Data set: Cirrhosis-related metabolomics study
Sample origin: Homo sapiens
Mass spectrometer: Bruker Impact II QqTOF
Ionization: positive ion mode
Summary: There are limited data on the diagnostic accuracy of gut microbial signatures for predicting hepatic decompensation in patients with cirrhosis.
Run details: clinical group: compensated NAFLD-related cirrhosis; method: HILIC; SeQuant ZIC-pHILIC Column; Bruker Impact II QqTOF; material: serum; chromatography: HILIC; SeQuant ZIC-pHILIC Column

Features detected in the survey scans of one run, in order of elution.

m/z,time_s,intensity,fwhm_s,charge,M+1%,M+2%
827.571,259,1.8e3,54,-,-,-
830.574,259,1.7e3,33,-,-,-
844.786,259,1.7e3,56,-,-,-
876.610,259,1.6e3,66,-,-,-
751.724,259,1.6e3,54,-,-,-
862.403,259,1.6e3,51,-,-,-
827.177,259,1.6e3,57,-,-,-
766.133,259,1.6e3,65,-,-,-
785.949,259,1.6e3,66,-,-,-
763.132,259,1.6e3,136,-,-,-
827.375,259,1.6e3,63,-,-,-
905.621,259,1.6e3,68,-,-,-
815.169,259,1.6e3,63,-,-,-
835.979,259,1.6e3,51,-,-,-
809.367,259,1.5e3,95,-,-,-
733.914,259,1.5e3,60,-,-,-
868.003,259,1.5e3,33,-,-,-
830.377,259,1.5e3,60,-,-,-
812.962,259,1.5e3,60,-,-,-
736.915,259,1.5e3,110,-,-,-
711.502,259,1.4e3,21,3,104,-
818.768,259,1.4e3,57,-,-,-
769.333,259,1.4e3,12,-,-,-
682.646,259,1.4e3,35,-,-,-
836.178,259,1.4e3,51,-,-,-
838.787,259,1.4e3,89,-,-,-
853.991,259,1.4e3,30,-,-,-
713.494,259,1.4e3,68,2,105,-
858.596,259,1.3e3,45,-,-,-
706.830,259,1.3e3,57,3,81,-
853.193,259,1.3e3,54,-,-,-
861.999,259,1.3e3,48,-,-,-
735.850,259,1.3e3,48,-,-,-
885.614,259,1.3e3,39,-,-,-
742.916,259,1.3e3,51,-,-,-
777.943,259,1.3e3,62,-,-,-
709.331,259,1.2e3,80,-,-,-
694.655,259,1.2e3,54,3,106,-
753.191,259,1.2e3,47,-,-,-
877.206,259,1.2e3,21,-,-,-
807.360,259,1.2e3,54,-,-,-
952.657,259,1.2e3,21,-,-,-
724.333,259,1.2e3,21,-,-,-
908.631,259,1.2e3,27,-,-,-
856.001,259,1.2e3,21,-,-,-
743.183,259,1.1e3,27,3,133,-
727.711,259,1.1e3,29,-,-,-
739.912,259,1.1e3,36,-,-,-
684.480,259,9.9e2,30,-,-,-
748.024,259,9.1e2,68,-,-,-
803.760,262,2.1e3,60,-,-,-
780.744,262,2.0e3,33,-,-,-
795.353,262,1.9e3,51,-,-,-
812.766,262,1.8e3,74,-,-,-
841.985,262,1.8e3,36,-,-,-
826.977,262,1.7e3,86,-,-,-
838.985,262,1.6e3,45,-,-,-
757.535,262,1.6e3,29,-,-,-
815.766,262,1.6e3,57,-,-,-
821.377,262,1.6e3,38,-,-,-
833.177,262,1.6e3,48,-,-,-
841.785,262,1.5e3,54,-,-,-
820.976,262,1.4e3,115,-,-,-
853.793,262,1.4e3,30,-,-,-
798.356,262,1.3e3,124,-,-,-
721.836,262,1.2e3,45,-,-,-
804.356,262,1.2e3,47,-,-,-
871.003,262,1.1e3,39,-,-,-
687.649,262,1.1e3,38,-,-,-
691.988,262,1.1e3,24,-,-,-
858.998,262,1.1e3,39,-,-,-
697.324,262,9.9e2,21,-,-,-
726.009,262,9.7e2,21,-,-,-
723.510,262,9.0e2,15,2,140,-
885.818,262,8.7e2,24,-,-,-
974.686,265,2.6e3,15,-,-,-
847.590,265,2.1e3,51,-,-,-
675.548,265,1.8e3,15,-,-,-
689.985,265,1.5e3,44,-,-,-
723.673,265,1.5e3,26,3,86,-
740.851,265,1.3e3,38,-,-,-
771.343,265,1.2e3,30,-,-,-
850.779,265,1.2e3,42,-,-,-
689.818,265,1.1e3,41,-,-,-
697.158,265,1.1e3,44,3,103,-
784.548,265,1.0e3,42,2,99,-
726.839,265,9.8e2,44,-,-,-
136.039,268,1.5e3,18,-,-,-
844.189,268,1.2e3,30,-,-,-
961.650,271,1.7e3,17,-,-,-
991.672,271,1.6e3,15,1,88,-
518.325,271,1.6e3,41,-,-,-
125.071,271,1.4e3,145,-,-,-
813.162,271,1.0e3,26,-,-,-
570.357,271,7.7e2,18,-,-,-
483.344,276,2.5e3,32,1,39,-
154.068,276,7.5e2,32,-,-,-
742.710,276,6.0e2,23,-,-,-
516.303,279,2.0e3,56,-,-,-
116.071,279,1.8e3,56,-,-,-
267.144,279,1.3e3,20,-,-,-
943.640,282,1.5e3,32,1,87,-
591.318,282,1.2e3,41,-,-,-
795.347,282,1.0e3,23,-,-,-
468.309,282,9.9e2,29,-,-,-
130.065,282,9.7e2,17,-,-,-
238.107,282,9.0e2,15,-,-,-
492.319,282,8.2e2,20,-,-,-
968.642,282,7.7e2,20,-,-,-
191.164,285,1.8e3,166,-,-,-
297.154,285,1.6e3,20,-,-,-
726.171,285,1.4e3,62,-,-,-
645.158,285,1.1e3,23,-,-,-
685.313,285,8.7e2,23,-,-,-
115.111,285,6.3e2,17,-,-,-
904.594,285,5.4e2,15,-,-,-
642.154,288,2.2e3,26,1,64,70
139.075,288,1.7e3,38,-,-,-
121.065,291,2.3e3,23,-,-,-
131.118,291,1.8e3,166,-,-,-
206.138,294,1.9e3,47,-,-,-
122.096,294,1.2e3,44,-,-,-
745.687,294,1.1e3,23,-,-,-
193.107,294,9.2e2,15,-,-,-
663.462,294,8.4e2,20,-,-,-
694.819,294,7.4e2,15,-,-,-
432.237,294,7.1e2,26,-,-,-
125.096,294,6.8e2,23,-,-,-
223.117,297,2.4e3,23,-,-,-
796.447,297,9.2e2,35,-,-,-
333.145,297,8.9e2,26,-,-,-
72.081,297,8.4e2,35,-,-,-
692.655,297,8.0e2,24,-,-,-
601.265,300,2.3e3,27,1,39,-
433.312,300,1.8e3,17,-,-,-
421.207,300,1.2e3,21,-,-,-
403.197,300,9.3e2,18,-,-,-
142.086,300,8.9e2,18,-,-,-
415.213,300,8.6e2,32,-,-,-
743.852,300,8.4e2,35,-,-,-
865.002,300,8.0e2,15,-,-,-
137.096,302,2.5e3,21,-,-,-
271.163,302,1.1e3,15,-,-,-
199.108,302,1.1e3,24,-,-,-
169.097,302,9.6e2,18,-,-,-
717.167,302,9.4e2,44,-,-,-
709.829,302,7.3e2,26,-,-,-
539.111,305,2.3e3,35,1,37,49
526.265,305,2.1e3,30,-,-,-
191.127,305,2.1e3,24,-,-,-
979.589,305,1.9e3,21,1,63,-
600.259,305,9.5e2,24,-,-,-
804.726,305,9.2e2,18,-,-,-
270.154,309,2.1e3,18,-,-,-
738.352,309,1.4e3,89,-,-,-
763.208,309,1.1e3,30,-,-,-
599.250,309,1.1e3,35,-,-,-
733.848,312,1.5e3,95,-,-,-
714.502,312,1.1e3,32,-,-,-
709.332,312,1.1e3,39,-,-,-
746.018,315,1.7e3,42,-,-,-
706.993,315,1.4e3,39,-,-,-
734.508,315,1.1e3,27,-,-,-
707.160,315,1.1e3,24,-,-,-
785.212,315,1.1e3,35,-,-,-
702.158,315,9.4e2,27,-,-,-
719.670,315,8.7e2,12,-,-,-
789.716,318,1.5e3,50,3,84,-
716.670,318,1.5e3,127,-,-,-
738.848,318,1.4e3,59,-,-,-
845.183,318,1.3e3,21,-,-,-
728.676,318,1.2e3,50,2,106,-
748.674,318,1.2e3,36,-,-,-
731.676,318,1.1e3,56,-,-,-
783.541,321,1.9e3,21,-,-,-
745.852,321,1.9e3,50,3,75,-
767.866,321,1.5e3,45,-,-,-
757.861,321,1.4e3,33,3,146,-
832.978,321,1.4e3,59,-,-,-
850.987,321,1.3e3,33,-,-,-
903.428,321,1.3e3,27,-,-,-
839.180,321,1.3e3,50,-,-,-
714.497,321,1.3e3,45,-,-,-
753.689,321,1.2e3,39,-,-,-
859.195,321,1.2e3,42,-,-,-
909.223,321,1.2e3,18,-,-,-
687.483,321,1.2e3,53,-,-,-
756.525,321,1.2e3,33,-,-,-
827.173,321,1.2e3,50,-,-,-
802.224,321,1.2e3,24,-,-,-
789.549,324,2.1e3,33,2,59,-
770.532,324,2.1e3,33,1,52,91
891.616,324,2.1e3,30,-,-,-
827.574,324,1.8e3,36,1,74,-
836.572,324,1.8e3,33,-,-,-
748.452,324,1.7e3,21,-,-,-
787.379,324,1.7e3,36,-,-,-
815.964,324,1.5e3,39,-,-,-
733.839,324,1.5e3,33,-,-,-
782.873,324,1.5e3,30,-,-,-
